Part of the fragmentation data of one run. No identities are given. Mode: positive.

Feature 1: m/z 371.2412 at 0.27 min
MZ,abundance
195.1129,1.00
254.1620,0.75
118.0867,0.51
140.0676,0.33
194.1279,0.28
167.1170,0.10
257.0974,0.07
255.1653,0.07
237.1348,0.06
196.1182,0.06
200.0388,0.06
98.0592,0.05
162.0491,0.05
125.0707,0.04
119.0877,0.04
166.1352,0.04
209.1403,0.03
177.0565,0.03
194.0228,0.03
220.1102,0.03
199.9903,0.03
160.0370,0.03
254.0990,0.03
256.1685,0.03
84.0800,0.02
214.0135,0.02
226.0479,0.02
188.0233,0.02

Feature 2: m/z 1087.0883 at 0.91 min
MZ,abundance
922.0098,1.00
923.0132,0.46
166.0849,0.32
120.0790,0.16
924.0118,0.12
700.6395,0.10
702.0820,0.09
568.1769,0.09
664.3101,0.09
568.4897,0.08
605.2350,0.08
328.1365,0.08
703.0253,0.08
765.6683,0.08
182.0973,0.08
188.0760,0.08
596.0172,0.08
121.0835,0.06
225.1203,0.06
237.1295,0.05

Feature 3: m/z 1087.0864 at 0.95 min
MZ,abundance
922.0062,1.00
923.0082,0.22
166.0862,0.12
120.0783,0.10
924.0144,0.07
188.0670,0.06
215.1364,0.06
185.0708,0.06
440.1967,0.06
168.0925,0.06

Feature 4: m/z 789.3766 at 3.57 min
MZ,abundance
212.1006,1.00
327.1663,0.93
230.1186,0.48
518.2545,0.42
351.2071,0.41
497.2805,0.37
787.3749,0.36
328.2157,0.32
245.1136,0.29
120.0793,0.28
213.1009,0.27
350.1279,0.27
392.1444,0.27
519.2576,0.27
561.2386,0.27
328.1689,0.26
231.1669,0.25
340.1936,0.25
546.2689,0.24
546.2351,0.24
332.1169,0.23
351.2489,0.21
260.1327,0.21
343.2364,0.21
244.1290,0.20
325.1794,0.20
138.0676,0.20
427.2057,0.20

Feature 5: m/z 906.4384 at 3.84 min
MZ,abundance
428.2115,1.00
429.2171,0.32
575.2850,0.22
244.1283,0.16
906.4311,0.14
296.1644,0.14
226.1172,0.13
213.1212,0.13
326.2022,0.13
513.2097,0.13
331.1666,0.12
576.3036,0.12
428.2915,0.12
703.0148,0.12
902.4509,0.12
327.1975,0.11
346.1783,0.11
888.4485,0.11
546.2339,0.10
201.1172,0.10
212.1176,0.10
695.3688,0.10
744.3927,0.09
559.2727,0.09
666.2997,0.09
229.1506,0.09
339.1576,0.09
507.2364,0.09

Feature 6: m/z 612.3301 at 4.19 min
MZ,abundance
213.1219,1.00
245.1294,0.18
116.0744,0.17
379.1937,0.16
229.1565,0.16
337.2336,0.16
351.2006,0.15
120.0788,0.15
230.1159,0.15
609.2759,0.14
214.1266,0.14
263.1420,0.14
217.1306,0.13
201.1240,0.12
440.2591,0.11
294.1763,0.11
341.1805,0.11
360.1939,0.11
478.2629,0.10
285.1413,0.10
322.1679,0.10
454.1824,0.09
469.3092,0.09
136.0706,0.09
394.6982,0.09
398.2300,0.09
185.1600,0.09
170.0569,0.09

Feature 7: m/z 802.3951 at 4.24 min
MZ,abundance
229.1515,1.00
213.1243,0.52
574.2451,0.51
411.1866,0.50
575.2548,0.44
230.1068,0.38
588.3140,0.33
344.1821,0.33
245.1233,0.26
392.2184,0.25
800.4127,0.25
341.1785,0.23
736.8513,0.23
409.2354,0.22
799.3921,0.20
740.3684,0.20
417.2149,0.19
573.2302,0.19
680.3875,0.18
157.1328,0.18
362.2127,0.18
295.1766,0.17
598.7238,0.17
679.3145,0.17
273.1899,0.17
621.2490,0.17
626.3332,0.17
802.3854,0.17

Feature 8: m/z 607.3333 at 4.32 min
MZ,abundance
230.1113,1.00
326.2035,0.32
213.0854,0.25
136.0748,0.24
337.2216,0.24
605.3193,0.20
116.0714,0.19
213.1617,0.19
360.1964,0.19
490.2979,0.16
341.1330,0.16
365.2124,0.16
263.1310,0.16
261.1232,0.15
117.0738,0.14
217.1346,0.14
548.7332,0.13
385.1557,0.13
604.3323,0.13
592.3540,0.12
595.3214,0.12
244.1335,0.12
155.0771,0.11
185.1601,0.11
185.1648,0.11
376.2337,0.11
86.0947,0.11
198.1342,0.11

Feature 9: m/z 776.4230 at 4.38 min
MZ,abundance
245.1129,1.00
725.4202,0.34
726.4205,0.33
331.1568,0.24
707.4032,0.21
344.1838,0.21
246.1165,0.17
213.1188,0.16
230.1195,0.15
583.3193,0.14
473.2743,0.13
463.2599,0.12
774.2895,0.11
572.2590,0.10
244.1394,0.10
316.6752,0.10
727.4148,0.10
527.2917,0.10
626.3506,0.09
428.2212,0.09
116.0718,0.09
772.6917,0.09
463.2198,0.08
560.1918,0.08
238.1372,0.08
620.2676,0.08
507.5101,0.08
215.1348,0.08

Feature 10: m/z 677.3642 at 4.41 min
MZ,abundance
263.1388,1.00
217.1314,0.24
341.1802,0.22
264.1407,0.22
227.1007,0.21
213.1222,0.18
230.1152,0.18
197.1297,0.17
169.0952,0.16
475.2855,0.15
507.2644,0.15
515.2928,0.14
216.1497,0.13
415.2238,0.13
244.1356,0.12
360.1905,0.12
387.2400,0.12
86.1114,0.12
358.1421,0.12
188.0743,0.12
542.2722,0.12
126.0546,0.11
363.2200,0.11
377.0993,0.11
181.1276,0.11
212.1323,0.11
513.2325,0.11
104.0549,0.11

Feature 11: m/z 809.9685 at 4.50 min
MZ,abundance
360.1900,1.00
361.1934,0.29
344.1781,0.19
362.1962,0.13
639.3403,0.13
230.1315,0.13
718.7725,0.11
616.1656,0.10
298.2104,0.10
566.3541,0.10
231.1187,0.10
360.0706,0.10
565.8506,0.10
154.1073,0.10
801.4749,0.10
147.1108,0.10
344.2096,0.10
446.0472,0.09
597.1243,0.09
240.1479,0.09
228.1325,0.09
434.1907,0.09
478.7702,0.09
740.2925,0.09
606.7668,0.09
654.3207,0.09
309.1642,0.08
373.0757,0.08

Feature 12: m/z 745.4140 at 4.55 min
MZ,abundance
229.1550,1.00
437.2032,0.51
550.2900,0.43
409.2120,0.42
607.2939,0.29
607.6384,0.24
169.1327,0.23
263.1392,0.22
247.1262,0.22
338.1369,0.21
529.0104,0.21
197.1309,0.21
617.3502,0.20
686.3813,0.20
735.9120,0.20
438.1898,0.19
478.7656,0.19
527.2972,0.18
408.1645,0.17
186.1162,0.16
471.7768,0.16
229.0651,0.16
230.1590,0.16
425.3096,0.16
441.1775,0.16
742.4304,0.16
151.0036,0.16
349.1397,0.16

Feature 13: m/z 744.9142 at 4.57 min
MZ,abundance
229.1519,1.00
437.2088,0.35
409.2112,0.26
527.3145,0.21
625.3956,0.20
550.2827,0.19
230.1599,0.18
183.1456,0.16
338.1332,0.16
531.3058,0.15
531.2171,0.14
473.2779,0.12
742.4323,0.12
227.0988,0.12
551.2866,0.12
171.0827,0.11
141.0998,0.11
714.3454,0.11
170.1453,0.11
296.2193,0.10
438.2009,0.10
526.8322,0.10
702.7463,0.10
344.1791,0.10
230.1135,0.10
213.1236,0.10
528.3071,0.10
195.1127,0.10

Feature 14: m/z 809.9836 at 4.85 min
MZ,abundance
473.2736,1.00
474.2970,0.22
778.3337,0.16
154.0505,0.16
372.0589,0.16
133.0912,0.16
572.3466,0.15
376.2217,0.14
604.7950,0.14
472.3024,0.13
473.3615,0.13
199.1345,0.13
134.9946,0.13
217.1327,0.13
507.2554,0.13
400.9647,0.12
582.7024,0.12
245.1117,0.12
595.7990,0.12
426.1836,0.12
719.1617,0.12
137.0069,0.11
318.0177,0.11
507.4166,0.11
576.3185,0.11
607.7809,0.11
715.9932,0.11
761.8008,0.11

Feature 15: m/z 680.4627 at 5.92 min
MZ,abundance
680.4639,1.00
291.6827,0.53
197.0361,0.51
556.9929,0.48
377.0914,0.47
382.9042,0.45
678.3459,0.45
535.0527,0.43
462.9781,0.42
480.7951,0.42
642.1534,0.42
384.0565,0.40
672.0336,0.40
378.2272,0.39
519.0267,0.38
608.9823,0.38
80.9467,0.37
164.0527,0.37
604.2526,0.37
117.9552,0.36
218.8644,0.36
326.0120,0.36
286.9657,0.35
382.0800,0.35
420.7673,0.35
298.1967,0.35
514.6880,0.33
350.0543,0.33

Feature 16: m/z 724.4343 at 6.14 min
MZ,abundance
437.1924,1.00
438.1997,0.26
574.5677,0.11
326.0906,0.11
384.0405,0.11
175.0313,0.11
378.9927,0.10
477.0358,0.10
216.1423,0.09
401.0467,0.09
308.1999,0.09
593.1907,0.09
519.9414,0.09
439.1913,0.09
629.0320,0.09
659.9360,0.09
135.0014,0.09
392.9270,0.09
435.9734,0.08
544.9859,0.08
591.2797,0.08
538.8818,0.08
218.7966,0.08
529.0194,0.08
610.7048,0.08
696.9971,0.08
235.2439,0.07
683.0650,0.07

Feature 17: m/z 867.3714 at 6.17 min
MZ,abundance
453.1673,1.00
454.1699,0.36
455.1653,0.14
437.1950,0.04
360.8292,0.03
452.0628,0.03
453.3741,0.03
341.1331,0.03
491.7497,0.03
406.9927,0.02
454.2399,0.02
177.0625,0.02
213.1235,0.02
456.2612,0.02
172.0330,0.02
453.2510,0.02
284.3281,0.02
438.2123,0.02
375.7067,0.02
451.1654,0.02
653.8478,0.02
323.1824,0.02
392.1080,0.02
755.0066,0.02
194.0228,0.02
388.9220,0.02
398.0350,0.02

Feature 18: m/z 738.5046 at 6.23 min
MZ,abundance
738.5027,1.00
437.1928,0.90
426.1470,0.59
176.0378,0.58
159.1102,0.57
228.1336,0.54
589.1220,0.54
99.0906,0.52
247.0734,0.52
520.3367,0.52
399.1070,0.51
353.1186,0.50
129.1014,0.49
262.1358,0.49
349.8054,0.48
454.1876,0.48
372.9800,0.46
438.1944,0.46
171.1504,0.45
231.0071,0.45
432.2009,0.45
417.8692,0.44
556.9203,0.44
635.0153,0.43
287.0400,0.42
116.0630,0.42
361.1619,0.42
506.9066,0.42

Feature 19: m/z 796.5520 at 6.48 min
MZ,abundance
796.5466,1.00
214.1407,0.24
439.1971,0.24
245.0746,0.24
545.0845,0.23
275.1520,0.23
175.0317,0.22
551.9846,0.22
499.1977,0.20
575.8563,0.20
453.2477,0.20
794.8263,0.20
227.0660,0.19
235.1743,0.19
403.3160,0.19
413.3627,0.19
130.0859,0.18
502.1201,0.18
723.0435,0.18
586.3558,0.18
794.2603,0.17
613.9084,0.17
566.1136,0.17
590.8798,0.17
118.0936,0.16
468.8487,0.16
735.1370,0.16
735.2394,0.16

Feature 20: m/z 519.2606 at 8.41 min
MZ,abundance
519.2617,1.00
517.3046,0.11
364.1716,0.10
504.3139,0.10
289.8422,0.10
407.1736,0.10
367.3881,0.09
459.3156,0.09
516.2770,0.09
517.3790,0.09
149.0995,0.09
308.1061,0.09
201.1201,0.08
307.1093,0.08
322.2863,0.08
170.0624,0.08
360.7464,0.07
176.0694,0.07
363.1576,0.07
193.0081,0.07
517.3390,0.07
363.1867,0.07
462.3027,0.07
263.1958,0.06
401.1827,0.06
516.3628,0.06
517.4973,0.06

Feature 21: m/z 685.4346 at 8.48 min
MZ,abundance
353.2647,1.00
685.4380,0.56
354.2696,0.16
568.3051,0.09
282.0500,0.08
355.2584,0.08
477.0146,0.08
296.9005,0.07
354.3223,0.07
403.1998,0.07
242.2833,0.07
273.1537,0.07
466.3875,0.06
357.0103,0.06
297.2466,0.06
589.9808,0.06
372.9261,0.06
497.2802,0.06
145.9821,0.06
439.2175,0.06
572.5259,0.06
138.9076,0.06
409.3022,0.06
357.2358,0.06
369.3414,0.05
510.4523,0.05
553.5030,0.05
410.9085,0.05

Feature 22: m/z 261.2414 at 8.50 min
MZ,abundance
175.0616,1.00
147.0668,0.26
188.0678,0.21
146.0579,0.15
176.0722,0.13
202.9964,0.12
103.0535,0.11
146.0975,0.11
93.0567,0.10
200.1092,0.10
177.0678,0.09
161.7969,0.09
94.8913,0.09
133.0523,0.08
184.0945,0.08
187.0560,0.08
190.1354,0.07
118.0632,0.07
95.0851,0.07
185.1062,0.06
208.9937,0.05
189.0733,0.05
214.1551,0.05
149.0097,0.05

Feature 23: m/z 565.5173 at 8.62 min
MZ,abundance
368.3511,1.00
311.2886,0.28
123.1220,0.21
565.5145,0.20
267.1518,0.15
369.3524,0.14
95.0871,0.13
210.0471,0.13
482.3374,0.13
563.3842,0.12
102.0954,0.12
563.2731,0.12
430.2939,0.12
482.2527,0.12
298.0220,0.11
175.0344,0.11
310.3071,0.10
162.0905,0.10
346.7893,0.10
465.3858,0.10
239.1174,0.10
95.0735,0.09
313.2080,0.09
207.2044,0.09
312.8281,0.09
481.2950,0.09
229.1558,0.08
326.8277,0.08

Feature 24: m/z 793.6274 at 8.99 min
MZ,abundance
250.1784,1.00
221.1716,0.46
236.1596,0.24
222.1757,0.24
266.1661,0.23
94.0296,0.19
408.3062,0.17
220.1674,0.13
136.0742,0.13
301.1321,0.12
250.2120,0.12
405.2982,0.11
248.1584,0.11
405.0181,0.10
249.1604,0.10
791.2537,0.10
251.1647,0.10
180.0963,0.09
135.1656,0.09
171.9731,0.09
224.1307,0.09
408.9925,0.09
614.7897,0.09
590.4202,0.09
730.4543,0.09
109.8456,0.09
407.3579,0.09
511.3919,0.09

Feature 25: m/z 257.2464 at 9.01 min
MZ,abundance
175.0634,1.00
147.0660,0.86
188.0719,0.23
146.0591,0.21
144.0790,0.19
175.1316,0.19
83.0855,0.18
91.0560,0.16
159.0801,0.14
186.0541,0.14
175.0948,0.14
112.8390,0.13
174.0507,0.13
118.0611,0.12
189.0762,0.12
176.0695,0.11
133.0514,0.11
216.1030,0.11
202.0912,0.10
184.8008,0.09
146.8097,0.09
180.1658,0.08
194.8658,0.08
132.0773,0.08
198.1289,0.07
240.0958,0.06
149.9115,0.06

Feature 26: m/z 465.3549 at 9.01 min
MZ,abundance
465.3539,1.00
353.2299,0.31
121.1045,0.15
189.1227,0.14
311.3390,0.14
242.9567,0.13
423.3079,0.13
445.3175,0.12
341.1996,0.12
191.1044,0.12
462.4483,0.12
248.1558,0.11
322.1722,0.11
229.9268,0.11
339.2672,0.10
368.3643,0.10
430.1123,0.10
458.8131,0.10
463.3324,0.09
354.2215,0.09
347.1114,0.08
463.0726,0.08
352.0100,0.07
399.2302,0.07
377.2346,0.06

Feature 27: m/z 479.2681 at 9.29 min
MZ,abundance
479.2669,1.00
84.0850,0.15
86.0985,0.13
135.1125,0.13
170.9267,0.13
184.8953,0.12
475.4789,0.12
461.4267,0.11
229.1615,0.11
386.4718,0.11
118.0999,0.10
279.1496,0.10
228.0434,0.09
164.1062,0.09
334.2108,0.09
477.4011,0.08
347.1666,0.08
203.0870,0.08
476.3636,0.07
183.2258,0.07
312.0336,0.07
477.3229,0.06
462.2726,0.06
284.8212,0.05

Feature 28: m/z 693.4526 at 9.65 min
MZ,abundance
693.4521,1.00
523.4680,0.36
505.3437,0.33
691.4442,0.25
437.2151,0.15
691.5209,0.15
506.3469,0.15
209.1140,0.14
126.1033,0.13
211.0907,0.12
646.3099,0.12
171.0954,0.12
361.6864,0.12
321.2086,0.11
483.3608,0.11
117.0908,0.11
324.8065,0.11
365.1882,0.11
366.1499,0.11
669.4582,0.11
95.0849,0.10
299.2503,0.10
303.0493,0.10
214.1169,0.10
415.2998,0.10
191.1507,0.10
397.2302,0.10
551.5021,0.10

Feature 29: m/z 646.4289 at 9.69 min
MZ,abundance
646.4296,1.00
586.4067,0.39
280.1498,0.15
184.8846,0.15
262.1413,0.12
153.0751,0.10
233.1362,0.10
572.3790,0.10
117.0898,0.09
455.2560,0.09
182.9408,0.09
209.2641,0.09
263.1411,0.09
408.7276,0.09
371.1587,0.09
474.2854,0.09
397.2783,0.08
534.3048,0.08
573.3591,0.08
587.4058,0.08
589.4020,0.08
203.0928,0.08
527.3848,0.08
497.3782,0.08
131.1059,0.07
234.1405,0.07
279.1963,0.07
191.0550,0.07

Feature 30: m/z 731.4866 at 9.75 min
MZ,abundance
195.0027,1.00
686.4332,0.34
687.4382,0.31
731.4843,0.29
727.4813,0.21
728.5038,0.20
223.1110,0.19
644.4120,0.18
590.5312,0.17
597.0952,0.15
127.0764,0.15
236.1414,0.15
115.0713,0.15
172.0539,0.15
244.1633,0.15
537.4967,0.14
591.5123,0.14
640.0794,0.14
109.1030,0.14
372.1624,0.14
184.0690,0.13
240.1356,0.13
729.4498,0.13
122.0974,0.12
284.8144,0.12
626.9949,0.12
388.2441,0.12
96.0879,0.11

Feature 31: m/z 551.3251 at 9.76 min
MZ,abundance
551.3274,1.00
414.2678,0.22
391.2969,0.21
144.0711,0.16
85.0997,0.15
89.0618,0.15
420.1594,0.14
109.0999,0.14
291.1631,0.14
209.1342,0.13
281.0390,0.13
282.1565,0.13
363.2534,0.13
183.1771,0.13
348.8015,0.13
415.3236,0.13
110.1040,0.13
413.2643,0.13
202.1614,0.12
181.1541,0.12
333.2299,0.12
278.1769,0.12
511.1261,0.11
327.2082,0.11
330.9512,0.11
338.3407,0.11
385.1808,0.11
483.3391,0.11

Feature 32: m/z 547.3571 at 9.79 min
MZ,abundance
413.2608,1.00
157.0837,0.77
414.2692,0.29
301.1385,0.27
413.3160,0.22
259.1153,0.10
508.1505,0.10
158.0934,0.10
341.1291,0.10
184.8923,0.10
171.0032,0.09
414.3195,0.09
331.2152,0.09
232.2077,0.08
117.9702,0.08
298.3507,0.08
506.3059,0.08
507.2965,0.08
109.0987,0.08
301.2041,0.08
544.5402,0.08
132.1044,0.08
339.3103,0.08
189.0132,0.08
292.1408,0.08
357.9796,0.08
441.4820,0.08
166.9525,0.07

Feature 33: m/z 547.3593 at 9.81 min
MZ,abundance
157.0817,1.00
413.2643,0.86
301.1395,0.48
545.3696,0.16
414.2708,0.16
301.1733,0.15
175.0893,0.15
87.0480,0.14
400.3107,0.13
349.3217,0.13
391.2738,0.13
156.9856,0.12
158.0810,0.12
384.7734,0.11
298.3338,0.11
435.1935,0.11
365.2417,0.11
381.2913,0.11
63.9174,0.11
277.9450,0.11
512.1516,0.11
545.4484,0.11
103.0428,0.10
235.2013,0.10
547.3648,0.10
429.9797,0.10
544.4479,0.10
301.2216,0.10

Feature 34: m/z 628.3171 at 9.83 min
MZ,abundance
497.2796,1.00
498.2813,0.31
242.2838,0.20
154.0208,0.15
367.6735,0.12
241.1377,0.12
496.8899,0.11
219.1732,0.11
308.1686,0.11
301.1423,0.10
413.2668,0.10
237.1413,0.10
312.3073,0.10
497.9008,0.10
499.3301,0.10
625.3879,0.10
242.8448,0.10
628.3137,0.10
463.1874,0.09
255.1151,0.09
626.3052,0.09
626.4373,0.09
236.1199,0.08
241.1820,0.08
238.1465,0.08
285.0123,0.08
493.2805,0.08
366.8544,0.08

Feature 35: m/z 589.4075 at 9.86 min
MZ,abundance
199.1293,1.00
545.3632,0.18
215.1747,0.16
96.0802,0.16
192.7763,0.16
414.2692,0.14
546.2735,0.14
200.1319,0.14
227.0691,0.14
413.2505,0.13
498.2567,0.13
299.3138,0.13
108.8521,0.12
235.1348,0.12
72.9880,0.12
257.1677,0.11
304.1621,0.11
87.0474,0.11
135.1150,0.11
271.0292,0.11
459.3331,0.11
129.0879,0.11
413.3507,0.10
441.2118,0.10
347.7748,0.10
378.2432,0.10
197.0811,0.10
251.0800,0.10

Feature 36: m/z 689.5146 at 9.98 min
MZ,abundance
689.5168,1.00
686.4445,0.28
687.4769,0.25
687.4339,0.24
133.0887,0.19
411.8150,0.18
489.3144,0.17
267.1316,0.17
132.1014,0.16
234.1809,0.15
403.2591,0.14
446.7103,0.14
324.1763,0.14
505.4251,0.14
355.1904,0.14
422.7898,0.14
373.8974,0.14
157.0802,0.13
200.1201,0.13
520.3155,0.13
310.8263,0.13
335.2651,0.13
312.1420,0.12
549.4826,0.12
294.2274,0.12
553.3337,0.12
687.9508,0.12
633.4469,0.12

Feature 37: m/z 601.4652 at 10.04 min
MZ,abundance
601.4655,1.00
598.4138,0.17
178.0748,0.14
501.3637,0.14
134.0887,0.13
304.0202,0.13
86.1005,0.13
538.2100,0.13
598.5013,0.12
153.1196,0.12
536.2471,0.12
338.0530,0.12
557.3553,0.12
117.0913,0.11
286.8148,0.11
344.3912,0.11
288.2002,0.11
389.2485,0.11
282.8859,0.11
372.1364,0.11
373.2340,0.10
447.2373,0.10
558.2568,0.10
120.8860,0.10
220.1756,0.10
325.9337,0.10
581.4951,0.10
301.1155,0.09

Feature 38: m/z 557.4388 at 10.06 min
MZ,abundance
557.4404,1.00
100.0776,0.22
288.0886,0.12
127.1057,0.11
132.9836,0.11
371.0172,0.11
390.2607,0.11
257.1167,0.11
161.1025,0.10
140.0652,0.10
421.3307,0.10
191.0798,0.10
101.0914,0.10
481.9646,0.10
301.2636,0.09
174.9949,0.09
123.0021,0.09
124.9366,0.09
514.3459,0.09
311.2884,0.09
445.3638,0.09
161.0570,0.08
175.0370,0.08
184.8916,0.08
215.8343,0.08
342.7695,0.08
472.4153,0.08
308.1797,0.08

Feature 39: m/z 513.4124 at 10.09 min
MZ,abundance
513.4122,1.00
288.8040,0.05
511.4594,0.05
200.0164,0.04
137.0581,0.04
371.1606,0.04
469.3409,0.04
256.2564,0.04
111.0804,0.04
95.0812,0.03
289.0980,0.03
332.3382,0.03
288.9898,0.03
461.3925,0.03
218.9232,0.03
257.2726,0.03
372.1593,0.03
221.1378,0.03
283.2666,0.03
160.1197,0.03
233.0419,0.03
285.2609,0.03
469.2184,0.03
470.3171,0.03
176.0640,0.03
179.1212,0.03
294.9102,0.03
307.2133,0.03

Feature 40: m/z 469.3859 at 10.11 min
MZ,abundance
469.3857,1.00
184.8846,0.05
224.9501,0.04
381.1948,0.04
441.5039,0.04
194.9906,0.04
172.1115,0.04
284.8114,0.04
313.0917,0.04
154.0827,0.04
81.0649,0.04
205.1634,0.04
317.6565,0.04
466.5368,0.04
132.9882,0.03
198.9776,0.03
449.2611,0.03
230.0323,0.03
230.1770,0.03
254.2461,0.03
270.3030,0.03
378.8463,0.03
285.8187,0.03
162.0525,0.03
235.2505,0.03
259.0743,0.03
263.1185,0.03
329.1641,0.03

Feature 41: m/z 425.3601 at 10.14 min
MZ,abundance
425.3585,1.00
366.2990,0.09
312.3638,0.08
109.1052,0.08
372.6689,0.07
181.9499,0.06
281.1260,0.06
213.0104,0.06
176.0614,0.06
310.1473,0.06
80.8913,0.05
186.1218,0.05
285.1334,0.05
311.2195,0.05
214.7985,0.05
184.8845,0.05
194.1143,0.05
381.3072,0.04
423.1972,0.03
324.3200,0.03
284.1306,0.03

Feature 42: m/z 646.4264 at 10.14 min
MZ,abundance
646.4271,1.00
113.0628,0.19
543.3311,0.19
480.1198,0.15
177.1181,0.15
138.9099,0.14
334.2654,0.14
206.1439,0.13
235.1619,0.13
206.1696,0.13
99.0866,0.13
289.1420,0.13
308.0432,0.12
612.4164,0.12
273.2072,0.12
253.0176,0.12
215.1568,0.12
318.8443,0.11
529.9304,0.11
87.0418,0.11
315.1492,0.11
489.3240,0.11
503.4436,0.11
548.2168,0.11
149.1311,0.11
364.8167,0.11
439.4634,0.10
411.3318,0.10

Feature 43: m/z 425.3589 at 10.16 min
MZ,abundance
425.3599,1.00
408.4136,0.10
129.0990,0.09
198.9998,0.08
238.1097,0.08
402.7845,0.08
297.2155,0.07
339.6732,0.07
204.1222,0.07
184.8789,0.07
195.0209,0.06
355.0933,0.06
186.1054,0.06

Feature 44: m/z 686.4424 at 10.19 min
MZ,abundance
157.1197,1.00
215.1657,0.65
216.9211,0.65
117.0932,0.59
600.3864,0.59
207.1412,0.56
89.0582,0.54
254.9724,0.52
356.7249,0.51
177.1181,0.50
686.4449,0.50
385.1286,0.48
262.1711,0.47
278.1772,0.47
460.7480,0.47
666.2742,0.47
87.0436,0.46
235.1649,0.45
684.5071,0.45
364.2131,0.44
642.4154,0.44
168.1777,0.42
206.1353,0.42
293.1990,0.42
118.0934,0.41
175.1420,0.41
232.0324,0.41
273.2030,0.41

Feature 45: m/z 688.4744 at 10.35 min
MZ,abundance
688.4777,1.00
685.4434,0.31
686.4489,0.27
645.3704,0.22
516.3363,0.20
190.8968,0.15
186.1221,0.12
218.9267,0.12
273.1432,0.12
682.3916,0.12
205.0838,0.12
491.3100,0.12
418.8984,0.11
685.4968,0.11
352.8276,0.11
576.4102,0.11
326.1561,0.11
607.3704,0.11
628.4482,0.11
233.9110,0.10
414.7747,0.10
190.9342,0.10
280.1540,0.10
308.1554,0.10
515.3114,0.10
647.3723,0.10
175.1277,0.10
137.9021,0.10

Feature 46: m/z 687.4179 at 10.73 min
MZ,abundance
687.4147,1.00
685.4417,0.50
201.0384,0.17
685.5312,0.16
371.2391,0.16
252.8691,0.15
175.0632,0.13
226.9552,0.13
204.9954,0.12
175.1316,0.12
200.1206,0.12
436.8130,0.12
289.0407,0.11
659.1611,0.11
433.3258,0.11
541.8079,0.11
208.8789,0.11
177.1579,0.11
685.5662,0.11
284.8177,0.10
591.3969,0.10
205.1093,0.10
485.3176,0.10
619.4967,0.10
389.2558,0.10
167.0711,0.10
354.9627,0.10
642.7989,0.10

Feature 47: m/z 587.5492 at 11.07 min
MZ,abundance
587.5475,1.00
163.0563,0.11
554.3694,0.10
447.3168,0.09
585.5861,0.09
281.2864,0.09
459.3225,0.09
371.2334,0.09
318.3054,0.08
296.9694,0.08
324.9007,0.08
379.0353,0.08
80.9450,0.08
336.1038,0.08
525.4238,0.08
329.9547,0.08
306.9734,0.07
175.0291,0.07
244.9316,0.07
215.1748,0.07
251.9250,0.07
300.8015,0.07
585.4947,0.07
102.0510,0.07
117.0955,0.07
184.8847,0.07
233.2031,0.07
253.9484,0.07

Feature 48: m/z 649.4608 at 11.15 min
MZ,abundance
649.4611,1.00
647.4370,0.56
537.3289,0.38
647.5038,0.19
491.2718,0.16
538.2756,0.15
158.9640,0.14
190.1373,0.14
186.1264,0.13
195.0979,0.13
451.1527,0.13
162.0466,0.13
205.0997,0.13
213.0793,0.13
481.2595,0.13
574.3419,0.13
581.2803,0.12
379.2237,0.12
533.3244,0.12
177.0697,0.12
646.6064,0.11
647.3502,0.11
211.0873,0.11
292.1604,0.11
200.9556,0.11
621.3999,0.11
87.0451,0.10
240.2363,0.10

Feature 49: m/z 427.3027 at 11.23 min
MZ,abundance
427.3063,1.00
226.9533,0.33
158.9606,0.27
190.8992,0.27
190.0453,0.17
184.9038,0.17
425.2851,0.17
175.0387,0.16
343.0421,0.16
357.1574,0.14
162.9999,0.13
190.9590,0.13
162.0501,0.12
301.1395,0.12
130.1744,0.12
244.8414,0.12
311.1533,0.12
379.2492,0.12
385.1721,0.12
311.2971,0.12
335.1497,0.12
369.4222,0.12
165.1599,0.12
226.2192,0.12
425.0606,0.12
272.9965,0.11
382.2632,0.11
425.1343,0.11

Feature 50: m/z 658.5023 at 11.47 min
MZ,abundance
658.5009,1.00
601.4345,0.25
546.3707,0.25
656.4854,0.18
547.3780,0.15
434.2472,0.15
225.0734,0.13
589.4746,0.10
242.2787,0.09
544.3589,0.09
491.1732,0.09
190.9671,0.08
227.1919,0.08
510.3187,0.08
250.9320,0.08
266.8725,0.08
207.0603,0.08
243.0942,0.08
484.8800,0.08
110.1022,0.08
162.0551,0.08
333.1872,0.07
226.9455,0.07
176.0590,0.07
183.9560,0.07
489.3192,0.07
199.1292,0.07
493.0298,0.07

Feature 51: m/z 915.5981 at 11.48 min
MZ,abundance
915.6035,1.00
200.1263,0.20
203.1269,0.15
384.9926,0.15
439.7974,0.15
198.9665,0.15
233.1970,0.14
518.7330,0.14
914.0156,0.14
748.5052,0.13
234.8940,0.13
240.9221,0.13
912.6018,0.13
97.0707,0.12
318.9973,0.12
847.7221,0.12
300.2599,0.12
474.2794,0.12
675.4091,0.12
754.4125,0.12
299.2553,0.12
580.3110,0.12
712.1163,0.12
702.3992,0.12
371.2431,0.11
822.4176,0.11
218.9206,0.11
282.8255,0.11

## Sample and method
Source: Stenotrophomonas maltophilia
Mass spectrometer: maXis
Study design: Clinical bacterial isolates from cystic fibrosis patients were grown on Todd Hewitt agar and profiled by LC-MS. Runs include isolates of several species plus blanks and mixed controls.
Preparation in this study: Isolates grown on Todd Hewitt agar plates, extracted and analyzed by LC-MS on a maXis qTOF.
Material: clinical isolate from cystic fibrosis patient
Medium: Todd Hewitt agar
Dataset: CF Strains Todd Hewitt Agar
